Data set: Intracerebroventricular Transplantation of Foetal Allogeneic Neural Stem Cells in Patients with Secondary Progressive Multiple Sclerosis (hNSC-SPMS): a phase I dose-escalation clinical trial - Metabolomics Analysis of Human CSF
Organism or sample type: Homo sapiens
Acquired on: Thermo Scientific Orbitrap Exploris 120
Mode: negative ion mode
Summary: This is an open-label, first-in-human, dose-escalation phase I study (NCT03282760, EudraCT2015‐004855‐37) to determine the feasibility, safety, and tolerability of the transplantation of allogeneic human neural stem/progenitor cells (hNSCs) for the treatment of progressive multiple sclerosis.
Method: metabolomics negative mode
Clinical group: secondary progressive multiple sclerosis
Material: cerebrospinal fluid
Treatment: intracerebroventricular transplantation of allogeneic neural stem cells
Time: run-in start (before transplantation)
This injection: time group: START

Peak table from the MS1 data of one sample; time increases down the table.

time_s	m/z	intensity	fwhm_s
39	264.7810	7.3e5	1
39	115.0037	1.4e6	1
39	156.8779	5.6e5	1
40	274.7921	1.4e6	1
40	286.7720	8.0e5	1
40	125.0011	3.7e5	1
40	192.9885	3.4e5	1
40	124.9914	3.4e5	1
40	108.9020	2.9e5	1
40	257.0755	1.1e6	1
40	205.0175	8.2e5	1
40	78.9189	7.4e5	3
40	260.9792	7.1e5	1
40	160.9987	1.4e6	1
40	528.9845	1.4e6	1
40	189.0405	1.4e6	1
40	320.9711	8.4e5	1
40	128.0354	7.7e5	1
40	485.0243	6.7e5	1
40	219.0454	5.6e5	1
40	74.9619	3.0e5	5
41	431.0524	1.4e6	1
41	309.0681	1.2e6	1
41	267.0463	1.1e6	1
41	403.0834	1.0e6	1
41	200.0541	1.0e6	1
41	213.0493	9.4e5	1
41	701.0227	8.7e5	1
41	267.0722	8.7e5	2
41	473.0741	8.3e5	1
41	320.9972	7.0e5	1
41	797.0418	6.6e5	1
41	555.0773	5.1e5	1
41	186.0385	5.0e5	1
41	637.0800	4.0e5	1
41	714.9557	3.9e5	1
41	114.0278	3.8e5	1
41	295.0524	3.6e5	1
41	187.0379	3.6e5	1
41	649.0301	3.1e5	1
41	459.0585	2.4e5	1
41	649.0093	2.4e5	1
41	388.9584	2.3e5	2
41	334.0499	2.3e5	2
41	325.1254	1.3e6	1
41	391.0711	1.1e6	1
41	738.9999	1.0e6	2
41	177.0405	9.4e5	1
41	118.0510	8.9e5	2
41	821.0028	7.9e5	1
41	376.0714	7.2e5	1
41	170.0435	6.7e5	1
41	485.0032	6.5e5	1
41	211.0823	5.8e5	1
41	159.0300	5.2e5	1
41	74.0248	4.5e5	1
41	343.0621	4.5e5	1
41	125.0244	4.2e5	1
41	73.0295	4.0e5	3
41	194.9887	3.3e5	1
41	605.0044	3.3e5	2
41	470.9875	1.7e5	3
41	130.0622	1.2e6	1
41	495.0061	8.6e5	8
41	642.9811	8.1e5	8
41	121.0507	6.0e5	1
41	724.9836	4.5e5	1
41	331.0501	4.2e5	1
41	249.0469	3.9e5	3
41	413.0531	3.5e5	1
41	495.0562	3.5e5	2
41	236.0653	3.2e5	1
41	317.0232	3.1e5	1
41	260.0235	2.9e5	1
41	102.0561	2.9e5	1
41	546.9625	2.4e5	5
41	425.0654	2.4e5	1
41	245.0021	1.8e5	2
41	740.9787	1.6e5	4
41	297.1192	1.3e6	1
41	628.9662	2.1e5	2
42	112.9857	1.4e6	3
42	165.0768	8.4e5	1
42	601.9779	1.8e5	3
42	444.0841	1.4e6	1
42	184.0592	1.4e6	1
42	233.0303	1.4e6	1
42	197.0431	1.3e6	1
42	294.0936	1.2e6	1
42	230.0468	1.2e6	1
42	85.0295	1.2e6	2
42	376.0965	1.2e6	1
42	145.0143	9.2e5	2
42	255.0122	8.2e5	1
42	191.0197	7.9e5	1
42	337.0154	6.8e5	1
42	353.0726	6.2e5	1
42	170.0799	6.1e5	1
42	245.0779	6.0e5	1
42	83.0139	4.7e5	2
